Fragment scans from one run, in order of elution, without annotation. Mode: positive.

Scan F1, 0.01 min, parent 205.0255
> 81.9605,4
> 84.9597,100
> 98.9866,51
> 102.9705,18
> 116.9966,33
> 120.9810,8
> 135.0072,17
> 138.9909,4
> 144.9925,19
> 153.0185,10
> 156.9720,5
> 163.0037,16
> 174.9868,9
> 181.0136,6
> 184.9701,5
> 200.9481,4

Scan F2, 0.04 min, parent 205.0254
> 84.9598,100
> 98.9864,50
> 102.9704,16
> 116.9975,35
> 120.9801,6
> 135.0094,19
> 144.9924,19
> 153.0198,10
> 156.9748,4
> 163.0039,18
> 174.9867,8
> 181.0137,8
> 184.9719,6

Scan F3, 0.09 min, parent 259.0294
> 84.9564,8
> 98.9855,7
> 139.0276,7
> 157.9835,6
> 163.0438,10
> 174.0009,10
> 174.9871,9
> 175.9993,6
> 180.9861,22
> 181.0518,23
> 198.9313,10
> 198.9969,93
> 199.9964,10
> 200.9940,37
> 212.9201,11
> 216.9425,16
> 217.0072,29
> 223.9841,6
> 230.9322,10
> 233.9688,12
> 234.9517,100
> 235.9524,9
> 236.9508,10
> 241.0138,6
> 248.9413,8
> 249.9423,6
> 252.9591,28
> 254.9467,7

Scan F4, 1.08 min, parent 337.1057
> 84.9593,5
> 120.0822,15
> 158.9283,14
> 163.0414,5
> 176.9403,15
> 181.0487,5
> 186.9235,13
> 193.0282,5
> 194.9529,12
> 198.0415,5
> 198.9966,14
> 204.9349,19
> 211.0405,9
> 214.9176,26
> 217.0060,7
> 219.0059,6
> 222.9456,11
> 224.0310,4
> 232.8982,5
> 232.9298,40
> 233.9697,11
> 237.0188,6
> 240.9521,15
> 250.9397,62
> 251.9432,4
> 254.9317,4
> 255.0281,11
> 257.0379,6
> 258.9644,100
> 259.9627,13
> 268.9517,4
> 276.9074,4
> 276.9738,31
> 278.9633,5
> 294.9206,11
> 337.1064,32

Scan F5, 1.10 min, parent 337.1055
> 84.9595,10
> 120.0803,13
> 144.9905,5
> 158.9282,25
> 166.0867,5
> 176.9380,20
> 180.9834,6
> 181.0511,7
> 184.0319,5
> 186.9247,11
> 193.0298,10
> 194.9487,9
> 196.0152,5
> 198.0145,4
> 198.9971,21
> 199.9975,5
> 204.9373,11
> 211.0405,8
> 214.9174,25
> 217.0074,5
> 222.9459,12
> 232.9286,41
> 233.9696,14
> 237.0231,5
> 240.9501,14
> 241.0200,7
> 250.9379,62
> 255.0285,10
> 258.9633,100
> 259.9625,10
> 260.9587,8
> 268.9499,8
> 276.9744,25
> 294.9206,9
> 312.9268,12
> 337.1028,28

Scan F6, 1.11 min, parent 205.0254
> 81.9596,3
> 84.9242,4
> 84.9593,100
> 98.9865,68
> 102.9692,22
> 111.0436,6
> 116.9981,45
> 118.0652,4
> 120.9793,3
> 132.0427,15
> 135.0072,21
> 144.9920,25
> 146.0610,4
> 153.0196,13
> 156.9746,6
> 163.0023,30
> 174.9863,8
> 178.0514,19
> 181.0148,11

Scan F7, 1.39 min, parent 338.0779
> 105.0341,7
> 174.0242,21
> 192.0343,54
> 193.0386,4
> 210.0452,73
> 211.0481,7
> 218.0127,13
> 228.0562,62
> 229.0591,5
> 236.0246,47
> 237.0294,3
> 245.0285,19
> 252.0642,4
> 253.0525,4
> 254.0351,100
> 255.0377,4
> 258.9631,10
> 272.0448,20
> 274.0349,4
> 276.9742,3
> 278.0456,4
> 296.0576,15

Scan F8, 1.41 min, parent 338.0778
> 98.9860,4
> 105.0331,7
> 174.0235,21
> 180.0330,4
> 183.0304,3
> 192.0335,52
> 193.0376,4
> 210.0441,86
> 211.0497,8
> 218.0148,9
> 227.0202,3
> 228.0551,68
> 229.0570,7
> 236.0242,46
> 237.0278,4
> 245.0296,16
> 254.0345,100
> 255.0393,7
> 258.9641,15
> 272.0447,22
> 278.0450,3
> 296.0554,12

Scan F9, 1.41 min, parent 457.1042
> 105.0337,5
> 174.0231,10
> 192.0341,40
> 210.0447,44
> 211.0476,5
> 218.0149,13
> 228.0554,48
> 229.0583,6
> 236.0240,44
> 237.0315,3
> 238.0758,3
> 254.0352,100
> 255.0397,9
> 272.0454,30
> 296.0562,7
> 327.1040,13
> 345.1136,18
> 353.0771,3
> 371.0951,6
> 397.0720,14
> 415.0821,29
> 416.0806,4

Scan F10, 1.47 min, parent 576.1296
> 105.0341,8
> 174.0231,4
> 180.0673,6
> 192.0337,17
> 210.0448,28
> 218.0124,12
> 228.0553,25
> 236.0245,41
> 237.0267,5
> 254.0348,100
> 255.0374,12
> 272.0456,31
> 273.0493,5
> 327.1028,26
> 328.1066,5
> 345.1134,26
> 346.1176,4
> 353.0811,4
> 358.0601,5
> 371.0918,14
> 397.0717,41
> 398.0751,9
> 415.0820,96
> 416.0859,20
> 417.0808,3
> 453.0316,4

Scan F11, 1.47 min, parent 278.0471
> 105.0324,6
> 162.0236,9
> 163.0094,4
> 165.0229,5
> 174.0235,24
> 180.0343,15
> 181.0183,8
> 183.0327,6
> 192.0342,63
> 193.0374,6
> 195.0702,3
> 198.0447,7
> 199.0300,6
> 210.0449,100
> 211.0494,9
> 216.9405,4
> 218.0126,5
> 228.0549,68
> 229.0583,6
> 234.9518,22
> 236.0267,10
> 245.0319,7
> 252.9621,6
> 254.0349,26
> 272.0420,6

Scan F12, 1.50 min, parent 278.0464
> 105.0343,8
> 116.9980,3
> 162.0242,11
> 163.0088,3
> 165.0229,7
> 174.0237,24
> 180.0336,15
> 181.0204,5
> 183.0352,4
> 192.0344,64
> 193.0370,6
> 195.0674,3
> 198.0453,11
> 199.0291,5
> 210.0449,100
> 211.0487,4
> 216.9431,4
> 218.0142,8
> 228.0560,72
> 229.0613,7
> 234.9534,19
> 236.0249,14
> 245.0321,5
> 252.9656,6
> 254.0364,22
> 272.0464,6

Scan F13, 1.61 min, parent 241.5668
> 77.0387,5
> 91.0541,4
> 95.0487,6
> 97.9911,11
> 105.0338,100
> 106.0377,11
> 116.0019,8
> 130.0502,3
> 134.0128,4
> 142.0184,4
> 160.0305,5
> 180.0648,4
> 192.0321,3
> 206.0497,4
> 210.0452,3
> 218.0504,6
> 224.0599,3
> 236.0594,8

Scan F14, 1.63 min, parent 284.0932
> 84.0449,11
> 91.0542,100
> 97.9908,28
> 105.0330,11
> 115.9993,11
> 123.0524,12
> 124.0072,12
> 130.0518,11
> 142.0201,25
> 151.0475,20
> 158.0133,12
> 160.0291,30
> 169.0583,13
> 177.0605,12
> 178.0393,12
> 185.0230,12
> 192.0352,21
> 195.0720,56
> 196.0561,16
> 198.0523,20
> 203.0328,18
> 206.0482,21
> 210.0455,36
> 218.0506,12
> 221.0483,35
> 224.0325,12
> 224.0637,14
> 228.0533,26
> 236.0597,25
> 238.0772,47
> 242.0787,11
> 254.0355,15
> 259.0780,43
> 260.0620,11
> 270.0732,14
> 277.0870,35

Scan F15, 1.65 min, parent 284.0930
> 84.0429,8
> 91.0534,100
> 97.9904,17
> 105.0333,23
> 116.0035,21
> 123.0528,14
> 130.0498,13
> 134.0101,10
> 140.0036,12
> 142.0181,47
> 151.0460,8
> 152.0285,20
> 159.0375,10
> 160.0280,33
> 169.0590,9
> 178.0418,8
> 188.0402,9
> 192.0365,19
> 195.0735,39
> 196.0535,13
> 198.0251,10
> 198.0505,23
> 203.0329,15
> 206.0501,10
> 207.0307,13
> 210.0456,38
> 218.0534,17
> 221.0454,23
> 224.0573,10
> 228.0549,18
> 236.0596,26
> 238.0773,21
> 259.0768,49
> 260.0646,12
> 270.0753,13
> 277.0871,72

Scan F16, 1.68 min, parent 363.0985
> 91.0547,7
> 97.9924,27
> 105.0331,10
> 116.0023,18
> 134.0139,14
> 142.0177,14
> 152.0261,8
> 158.0126,6
> 160.0275,13
> 178.0389,8
> 185.0253,4
> 188.0394,9
> 192.0315,5
> 198.0276,7
> 203.0341,7
> 206.0503,18
> 210.0450,24
> 218.0490,27
> 221.0466,4
> 224.0652,9
> 232.0444,5
> 234.0218,6
> 236.0608,39
> 237.0639,7
> 242.0508,6
> 248.0642,5
> 259.0760,57
> 260.0642,19
> 261.0634,5
> 274.0340,7
> 275.0362,5
> 277.0869,100
> 278.0891,20
> 279.0942,4
> 303.0697,7
> 312.0707,10

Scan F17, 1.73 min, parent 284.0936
> 84.0438,10
> 84.9605,5
> 91.0543,100
> 92.0559,5
> 97.9915,19
> 116.0016,20
> 124.0077,16
> 130.0498,22
> 134.0132,12
> 140.0012,6
> 142.0174,41
> 151.0461,5
> 152.0305,8
> 159.0452,6
> 160.0294,27
> 178.0405,15
> 185.0243,13
> 188.0395,7
> 189.0224,5
> 192.0345,10
> 198.0295,6
> 203.0339,26
> 206.0499,15
> 207.0355,9
> 209.0509,6
> 210.0448,9
> 212.0229,11
> 218.0508,18
> 221.0445,27
> 224.0592,9
> 236.0603,27
> 242.0728,7
> 259.0777,34
> 260.0629,13
> 277.0878,53
> 278.0770,10

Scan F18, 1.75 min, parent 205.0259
> 81.9608,7
> 84.9591,100
> 91.0538,45
> 92.0585,9
> 97.9916,12
> 98.9861,43
> 102.9684,13
> 116.9955,20
> 120.9797,9
> 124.0079,28
> 134.0129,6
> 135.0093,26
> 138.9635,9
> 142.0182,36
> 144.9930,25
> 153.0170,8
> 156.9745,11
> 158.0145,7
> 160.0288,43
> 161.0327,6
> 163.0034,24
> 174.9862,11
> 178.0416,7
> 181.0141,8
> 184.9710,6
> 185.0255,9
> 203.0384,6

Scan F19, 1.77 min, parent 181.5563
> 77.0369,4
> 91.0535,100
> 97.9692,6
> 97.9925,5
> 105.0326,17
> 113.9644,5
> 116.0026,4
> 121.0195,4
> 121.9890,4
> 122.0566,4
> 124.0077,17
> 131.9762,4
> 132.0309,5
> 134.0126,8
> 138.0436,5
> 138.9655,4
> 139.0294,15
> 140.0032,12
> 141.0282,5
> 142.0181,59
> 158.0118,7
> 160.0289,35
> 163.0454,4
> 174.9858,7
> 176.0210,7
> 178.0391,5

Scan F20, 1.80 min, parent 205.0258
> 84.9598,100
> 91.0539,45
> 92.0562,5
> 97.9876,7
> 98.9870,41
> 102.9692,17
> 116.0022,8
> 116.9964,28
> 120.9781,9
> 124.0073,19
> 135.0090,15
> 142.0184,46
> 143.0189,5
> 144.9920,22
> 146.0095,6
> 153.0173,9
> 160.0292,48
> 163.0048,30
> 164.0200,5
> 174.9870,15
> 178.0390,6
> 181.0152,14
> 184.9688,6
> 185.0240,5
> 203.0355,9

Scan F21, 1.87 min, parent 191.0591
> 91.0539,100
> 92.0557,6
> 97.9906,4
> 116.0014,4
> 121.9924,3
> 124.0081,14
> 131.0274,4
> 132.0321,3
> 134.0118,3
> 137.0418,4
> 138.0389,4
> 140.0026,12
> 142.0184,33
> 147.0445,4
> 149.0028,4
> 156.0529,5
> 158.0124,15
> 160.0290,42
> 176.0256,8
> 177.0081,3
> 178.0374,7
> 185.0265,8

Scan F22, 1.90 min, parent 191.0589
> 91.0545,100
> 97.9913,4
> 124.0075,14
> 140.0020,9
> 142.0168,25
> 152.0236,3
> 158.0140,9
> 159.0441,4
> 160.0289,31
> 176.0254,6
> 178.0401,6
> 185.0270,4

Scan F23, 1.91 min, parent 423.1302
> 97.9911,5
> 116.0035,6
> 134.0132,3
> 188.0390,3
> 206.0495,9
> 210.0455,3
> 218.0511,3
> 224.0594,4
> 236.0583,7
> 259.0771,53
> 260.0644,9
> 277.0867,100
> 278.0884,16
> 279.0887,4
> 295.0965,6

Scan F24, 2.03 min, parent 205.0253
> 84.9590,100
> 91.0529,4
> 98.9864,46
> 102.9691,7
> 116.9976,27
> 120.9794,4
> 135.0075,18
> 142.0192,3
> 144.9932,19
> 153.0181,8
> 163.0034,16
> 174.9863,14
> 181.0127,4
> 184.9693,5

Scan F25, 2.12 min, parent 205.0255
> 84.9597,100
> 98.9863,45
> 102.9695,24
> 116.9982,30
> 120.9794,8
> 135.0093,22
> 144.9931,22
> 153.0182,8
> 156.9740,5
> 160.0304,3
> 163.0035,24
> 174.9877,20
> 181.0149,9
> 184.9719,6

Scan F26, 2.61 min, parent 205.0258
> 56.9650,5
> 84.9592,100
> 98.9863,47
> 102.9710,20
> 105.0335,4
> 116.9977,33
> 120.9814,6
> 135.0100,21
> 138.9682,5
> 144.9929,25
> 153.0195,9
> 156.9767,5
> 163.0036,30
> 174.9853,9
> 181.0143,16
> 184.9741,4

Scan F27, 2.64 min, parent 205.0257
> 84.9592,100
> 98.9865,44
> 102.9697,26
> 116.9980,33
> 120.9789,7
> 135.0083,27
> 138.9645,5
> 138.9924,4
> 142.0191,5
> 144.9924,29
> 153.0196,15
> 156.9748,5
> 163.0025,27
> 174.9845,14
> 181.0156,11
> 184.9664,7

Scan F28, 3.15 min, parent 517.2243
> 146.0585,5
> 203.0678,5
> 205.0195,6
> 259.0855,6
> 261.0979,7
> 269.0713,5
> 287.1267,4
> 301.1114,6
> 303.1256,16
> 342.1299,8
> 343.1338,5
> 368.8868,9
> 378.8687,6
> 396.8834,5
> 414.8907,6
> 517.2233,100

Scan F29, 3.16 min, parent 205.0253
> 84.9600,100
> 98.9860,38
> 102.9704,22
> 107.0489,6
> 116.9960,30
> 120.9817,10
> 135.0081,22
> 144.9923,20
> 153.0192,5
> 156.9749,4
> 163.0047,24
> 174.9858,16
> 181.0134,12
> 184.9704,5

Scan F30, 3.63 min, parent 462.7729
> 89.0604,78
> 101.0604,13
> 133.0858,100
> 134.0921,11
> 145.0860,36
> 175.0383,16
> 177.1135,32
> 182.1137,13
> 189.1158,10
> 217.1080,10
> 233.1517,13
> 245.1094,10
> 250.9387,14
> 261.1355,17
> 263.1149,16
> 277.1082,13
> 283.1756,14
> 286.1437,13
> 288.1497,12
> 305.1566,25
> 314.8824,12
> 317.1574,19
> 349.1851,45
> 361.1839,12
> 393.2101,38
> 403.1337,10
> 405.2082,17
> 437.2343,46
> 438.2346,10
> 449.2321,42

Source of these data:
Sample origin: Homo sapiens
MS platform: impact
Preparation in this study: C18 reversed-phase UHPLC on a Bruker Maxis Impact, positive polarity LC-MS/MS. Solvent blanks, standard mixes and swab blanks run alongside samples.
Method: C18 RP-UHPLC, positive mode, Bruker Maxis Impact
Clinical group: type 1 diabetes
Material: Urine
Project: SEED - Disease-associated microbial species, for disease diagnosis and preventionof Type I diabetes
